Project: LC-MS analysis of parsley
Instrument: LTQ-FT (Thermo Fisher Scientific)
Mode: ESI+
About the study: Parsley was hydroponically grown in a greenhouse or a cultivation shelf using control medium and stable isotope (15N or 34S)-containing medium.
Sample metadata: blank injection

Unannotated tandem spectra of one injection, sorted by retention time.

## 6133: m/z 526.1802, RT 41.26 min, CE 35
Ion m/z, RelativeIntensity
394.194, 20
433.933, 52
438.934, 63
445.933, 35
467.429, 24
490.501, 33
497.725, 33
507.125, 95
508.390, 68
509.004, 90
513.549, 100

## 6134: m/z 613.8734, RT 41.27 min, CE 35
Ion m/z, RelativeIntensity
297.252, 44
298.127, 30
343.187, 53
344.892, 19
355.342, 80
356.017, 25
496.297, 25
567.888, 47
570.044, 45
576.168, 50
585.992, 100
595.401, 59
596.289, 25

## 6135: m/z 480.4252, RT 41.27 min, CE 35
Ion m/z, RelativeIntensity
194.948, 25
290.237, 16
292.326, 12
325.989, 22
417.205, 18
418.392, 13
426.418, 25
434.438, 33
438.172, 17
439.095, 30
444.829, 11
445.495, 42
460.210, 20
462.095, 100
463.185, 77

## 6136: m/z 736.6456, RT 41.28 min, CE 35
Ion m/z, RelativeIntensity
639.553, 100
650.479, 16
689.784, 31
693.461, 17
710.712, 30
727.340, 33

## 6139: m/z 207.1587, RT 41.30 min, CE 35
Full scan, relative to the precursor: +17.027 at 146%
Ion m/z, RelativeIntensity
89.006, 23
107.069, 4
132.975, 48
144.995, 30
151.006, 100
189.200, 9

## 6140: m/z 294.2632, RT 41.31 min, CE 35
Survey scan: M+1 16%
Ion m/z, RelativeIntensity
249.030, 100
276.125, 10

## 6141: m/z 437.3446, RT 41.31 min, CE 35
Ion m/z, RelativeIntensity
149.136, 4
374.169, 4
391.358, 38
391.997, 100
418.934, 7

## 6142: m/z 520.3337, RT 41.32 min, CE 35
Ion m/z, RelativeIntensity
503.153, 100

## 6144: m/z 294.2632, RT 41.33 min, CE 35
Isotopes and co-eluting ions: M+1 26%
Ion m/z, RelativeIntensity
249.057, 100

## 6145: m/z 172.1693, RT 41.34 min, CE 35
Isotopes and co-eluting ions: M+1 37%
Ion m/z, RelativeIntensity
71.901, 4
88.882, 12
89.957, 10
115.899, 29
130.892, 100
153.948, 15
155.132, 9

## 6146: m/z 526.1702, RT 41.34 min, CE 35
Ion m/z, RelativeIntensity
274.064, 35
422.062, 16
463.332, 53
473.014, 12
480.235, 18
482.975, 23
484.736, 100
496.086, 40
504.931, 50
508.309, 50
509.193, 26
511.008, 76

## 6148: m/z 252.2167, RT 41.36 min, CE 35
Ion m/z, RelativeIntensity
151.046, 7
207.025, 100
210.975, 25
224.156, 4
228.918, 7
234.011, 11
235.773, 3

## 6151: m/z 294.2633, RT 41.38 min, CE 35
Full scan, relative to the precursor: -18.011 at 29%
Ion m/z, RelativeIntensity
172.897, 4
249.042, 100
252.992, 4
276.041, 3
277.007, 3

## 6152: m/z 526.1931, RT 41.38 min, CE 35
Ion m/z, RelativeIntensity
230.815, 24
287.832, 65
329.119, 39
434.205, 34
450.690, 51
452.944, 37
466.016, 51
479.299, 64
481.264, 37
482.565, 22
484.663, 28
488.239, 35
490.749, 24
508.211, 100

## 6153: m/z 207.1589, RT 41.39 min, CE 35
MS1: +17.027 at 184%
Ion m/z, RelativeIntensity
89.001, 23
133.047, 59
145.097, 37
151.029, 100
179.005, 3
189.147, 7

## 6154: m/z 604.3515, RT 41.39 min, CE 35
Ion m/z, RelativeIntensity
393.312, 3
587.331, 100

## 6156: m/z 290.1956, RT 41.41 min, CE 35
Ion m/z, RelativeIntensity
149.021, 6
151.969, 6
152.916, 4
167.969, 28
169.090, 19
172.100, 4
189.213, 6
202.058, 7
209.018, 6
211.094, 4
225.829, 11
227.010, 100
236.136, 9
240.811, 7
244.081, 12
245.084, 25
247.183, 9
248.780, 9
250.815, 6
269.306, 5
272.089, 74
273.104, 79

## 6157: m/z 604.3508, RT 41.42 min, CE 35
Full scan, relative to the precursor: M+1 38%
Ion m/z, RelativeIntensity
587.195, 100

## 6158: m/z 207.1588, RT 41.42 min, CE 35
Ion m/z, RelativeIntensity
88.968, 22
133.053, 51
145.039, 33
151.022, 100
165.850, 3
189.052, 8

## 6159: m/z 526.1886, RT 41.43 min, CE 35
Ion m/z, RelativeIntensity
278.740, 20
310.048, 18
441.897, 9
463.660, 12
484.073, 18
488.317, 29
507.754, 100

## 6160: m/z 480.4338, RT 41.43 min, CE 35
Ion m/z, RelativeIntensity
152.966, 9
215.153, 15
252.061, 10
255.781, 13
338.898, 6
344.699, 8
349.234, 8
373.350, 35
379.119, 24
381.036, 25
392.982, 11
416.722, 11
427.115, 18
433.811, 18
434.466, 9
448.189, 34
457.807, 43
462.165, 100
462.919, 17

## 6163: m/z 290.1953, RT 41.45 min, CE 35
Ion m/z, RelativeIntensity
114.043, 5
134.012, 3
153.947, 3
168.977, 9
174.095, 9
175.151, 9
176.149, 4
178.036, 5
184.882, 10
186.117, 3
202.974, 6
222.040, 4
227.022, 100
231.149, 13
244.007, 16
245.211, 16
247.003, 10
248.946, 9
254.897, 28
258.994, 4
272.135, 65
273.005, 46

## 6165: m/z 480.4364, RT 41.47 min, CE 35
Ion m/z, RelativeIntensity
212.119, 42
219.092, 17
227.929, 40
251.956, 14
265.203, 33
301.213, 49
318.999, 22
332.895, 32
383.029, 100
392.673, 36
394.439, 36
398.420, 56
404.416, 22
427.047, 19
432.920, 26
434.712, 22
438.938, 72
462.202, 55
463.429, 91
466.012, 44
471.171, 64

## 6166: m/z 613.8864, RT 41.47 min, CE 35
Ion m/z, RelativeIntensity
302.193, 62
439.096, 100
515.613, 92
549.936, 78
567.759, 28
587.181, 37
588.274, 33
595.337, 31
595.960, 76
596.647, 52

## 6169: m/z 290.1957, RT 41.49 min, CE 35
Ion m/z, RelativeIntensity
159.139, 7
168.796, 7
170.952, 7
172.051, 7
176.182, 5
179.120, 4
193.217, 10
193.910, 4
207.095, 3
226.961, 100
230.234, 12
233.023, 3
244.124, 30
245.048, 21
245.981, 13
247.044, 6
248.886, 21
254.236, 19
255.186, 23
272.062, 72
273.012, 80
274.971, 11

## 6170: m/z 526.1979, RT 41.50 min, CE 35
Ion m/z, RelativeIntensity
291.806, 21
396.089, 13
438.151, 8
467.048, 6
479.111, 12
487.007, 18
490.181, 8
491.269, 21
498.348, 18
507.281, 34
508.281, 100
511.086, 10

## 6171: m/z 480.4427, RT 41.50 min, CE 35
Ion m/z, RelativeIntensity
244.090, 21
290.098, 25
380.036, 15
382.003, 38
390.054, 36
390.751, 32
408.040, 38
416.917, 49
418.005, 25
422.982, 16
433.863, 33
443.993, 15
462.374, 78
463.054, 100
463.752, 47
464.466, 40
470.905, 48

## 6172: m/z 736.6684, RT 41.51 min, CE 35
Ion m/z, RelativeIntensity
566.962, 26
568.034, 61
574.010, 47
582.158, 100
676.362, 32
693.525, 35
718.738, 93
719.715, 38

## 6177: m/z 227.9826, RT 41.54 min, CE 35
Ion m/z, RelativeIntensity
169.149, 5
169.992, 6
186.938, 100
209.016, 5
210.049, 12

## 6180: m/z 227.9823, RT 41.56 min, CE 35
Ion m/z, RelativeIntensity
168.970, 5
186.952, 100
209.141, 5
209.988, 8
211.123, 4

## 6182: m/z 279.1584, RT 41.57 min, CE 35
Ion m/z, RelativeIntensity
148.948, 35
167.029, 6
200.914, 6
204.805, 100
222.964, 4
237.815, 4
261.150, 14

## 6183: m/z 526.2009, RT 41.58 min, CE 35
Ion m/z, RelativeIntensity
202.123, 27
302.144, 28
438.917, 33
458.157, 100
480.041, 43
481.987, 47
485.023, 94
486.088, 50
490.015, 76
497.449, 43
498.596, 30
508.384, 88
517.019, 73

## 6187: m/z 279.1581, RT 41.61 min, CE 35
Ion m/z, RelativeIntensity
149.062, 29
166.917, 7
177.178, 3
181.231, 3
201.115, 5
204.850, 100
221.152, 5
235.137, 5
243.086, 4
261.088, 14

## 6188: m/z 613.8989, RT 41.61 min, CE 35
Ion m/z, RelativeIntensity
356.912, 33
377.839, 29
382.026, 20
446.460, 28
481.953, 17
514.074, 36
567.175, 18
583.163, 29
584.721, 23
587.476, 41
595.207, 100
595.991, 24
598.869, 41

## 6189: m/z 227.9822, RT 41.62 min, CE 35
Ion m/z, RelativeIntensity
169.030, 6
170.117, 5
186.922, 100
209.063, 10
210.070, 11

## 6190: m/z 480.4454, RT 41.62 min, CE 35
Ion m/z, RelativeIntensity
140.905, 31
203.124, 13
379.877, 21
399.064, 100
418.388, 25
426.167, 21
434.217, 22
439.659, 12
442.062, 31
450.366, 22
459.976, 46
462.016, 46
464.403, 21
471.875, 79

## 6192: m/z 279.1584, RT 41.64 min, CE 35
Ion m/z, RelativeIntensity
95.068, 4
149.031, 41
167.009, 7
204.251, 22
204.867, 100
206.987, 3
223.106, 5
232.986, 6
243.209, 5
251.198, 3
261.306, 17
262.198, 4

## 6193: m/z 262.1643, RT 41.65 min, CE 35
Ion m/z, RelativeIntensity
87.997, 7
98.928, 6
115.885, 11
144.151, 6
161.973, 4
181.070, 6
190.037, 4
199.042, 15
203.124, 9
206.195, 10
216.102, 20
216.807, 5
219.239, 23
220.999, 27
226.854, 68
235.033, 12
239.165, 5
240.186, 6
240.946, 5
244.192, 92
245.020, 100
247.186, 12

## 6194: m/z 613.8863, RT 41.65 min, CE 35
Ion m/z, RelativeIntensity
327.971, 38
358.174, 100
451.872, 33
469.879, 31
508.012, 65
528.022, 19
555.600, 27
567.921, 99
592.433, 81

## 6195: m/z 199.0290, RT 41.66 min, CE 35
Ion m/z, RelativeIntensity
67.036, 15
68.928, 40
70.891, 15
71.956, 13
78.975, 19
81.041, 55
83.026, 100
86.037, 16
92.974, 50
94.900, 47
97.064, 92
99.981, 35
107.041, 43
111.029, 59
114.046, 32
121.094, 59
125.127, 19
128.121, 28
135.071, 17
157.863, 59
163.068, 21
181.111, 45

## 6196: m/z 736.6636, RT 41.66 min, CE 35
Ion m/z, RelativeIntensity
604.301, 23
615.139, 45
673.615, 27
678.784, 23
692.608, 38
717.902, 25
727.954, 100

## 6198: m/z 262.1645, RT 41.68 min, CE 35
Ion m/z, RelativeIntensity
105.991, 6
143.026, 6
145.895, 5
151.052, 6
167.157, 4
172.134, 7
174.122, 5
180.981, 3
197.065, 3
198.925, 8
205.998, 27
216.072, 13
216.937, 23
219.061, 20
220.946, 18
226.972, 59
231.979, 7
235.182, 10
244.253, 60
244.858, 100
246.040, 12
253.165, 6

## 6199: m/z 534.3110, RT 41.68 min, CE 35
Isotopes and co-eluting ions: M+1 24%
Ion m/z, RelativeIntensity
429.351, 3
499.188, 11
517.120, 100

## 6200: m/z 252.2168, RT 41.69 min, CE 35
Ion m/z, RelativeIntensity
119.943, 3
151.128, 7
207.105, 100
211.045, 38
212.984, 3
228.922, 4
234.167, 16

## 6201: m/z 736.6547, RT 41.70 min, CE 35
Ion m/z, RelativeIntensity
529.226, 43
586.152, 44
591.951, 78
645.932, 41
672.945, 42
690.800, 54
715.038, 100
717.945, 63

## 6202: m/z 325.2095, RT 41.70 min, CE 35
Ion m/z, RelativeIntensity
268.071, 40
269.222, 100
278.991, 5
307.194, 5

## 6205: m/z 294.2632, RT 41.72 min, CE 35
Ion m/z, RelativeIntensity
249.039, 100
253.013, 4
276.235, 4

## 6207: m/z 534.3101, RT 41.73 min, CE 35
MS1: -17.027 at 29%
Ion m/z, RelativeIntensity
411.001, 3
429.140, 5
499.204, 7
513.362, 3
517.158, 100

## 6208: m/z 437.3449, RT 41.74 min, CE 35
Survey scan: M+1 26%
Ion m/z, RelativeIntensity
391.439, 18
392.082, 100
418.979, 14
420.407, 4

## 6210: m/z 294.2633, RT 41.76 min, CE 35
Ion m/z, RelativeIntensity
172.852, 4
249.090, 100
276.060, 5

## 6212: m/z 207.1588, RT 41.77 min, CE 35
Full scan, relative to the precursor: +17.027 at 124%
Ion m/z, RelativeIntensity
88.962, 19
132.927, 48
145.002, 27
150.976, 100
189.083, 8

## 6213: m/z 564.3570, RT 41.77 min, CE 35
Ion m/z, RelativeIntensity
547.185, 100

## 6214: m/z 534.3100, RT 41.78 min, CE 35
Ion m/z, RelativeIntensity
278.879, 4
323.187, 6
429.208, 3
499.147, 10
517.200, 100

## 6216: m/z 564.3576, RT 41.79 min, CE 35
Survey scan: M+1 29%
Ion m/z, RelativeIntensity
353.075, 3
547.281, 100

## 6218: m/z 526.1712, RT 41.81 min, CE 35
Ion m/z, RelativeIntensity
367.798, 54
393.188, 36
416.815, 42
451.985, 52
480.514, 55
490.168, 39
508.308, 100

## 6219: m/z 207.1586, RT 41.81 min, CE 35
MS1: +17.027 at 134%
Ion m/z, RelativeIntensity
88.993, 22
100.906, 3
133.062, 59
145.078, 35
151.056, 100
188.991, 9

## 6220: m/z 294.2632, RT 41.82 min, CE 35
Ion m/z, RelativeIntensity
248.984, 100
276.096, 4

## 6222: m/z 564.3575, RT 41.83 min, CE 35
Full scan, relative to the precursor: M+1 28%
Ion m/z, RelativeIntensity
459.239, 4
547.221, 100

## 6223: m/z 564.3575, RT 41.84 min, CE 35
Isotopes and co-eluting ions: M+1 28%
Ion m/z, RelativeIntensity
352.911, 4
460.305, 3
546.846, 5
548.289, 100

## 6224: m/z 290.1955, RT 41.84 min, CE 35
Ion m/z, RelativeIntensity
113.080, 5
124.927, 6
145.176, 6
150.055, 6
156.890, 4
163.214, 9
169.168, 41
171.157, 7
172.075, 5
173.088, 7
185.142, 5
227.158, 85
233.055, 9
241.127, 8
245.028, 28
246.221, 9
248.932, 19
254.189, 12
255.231, 15
269.710, 15
272.073, 83
272.917, 100
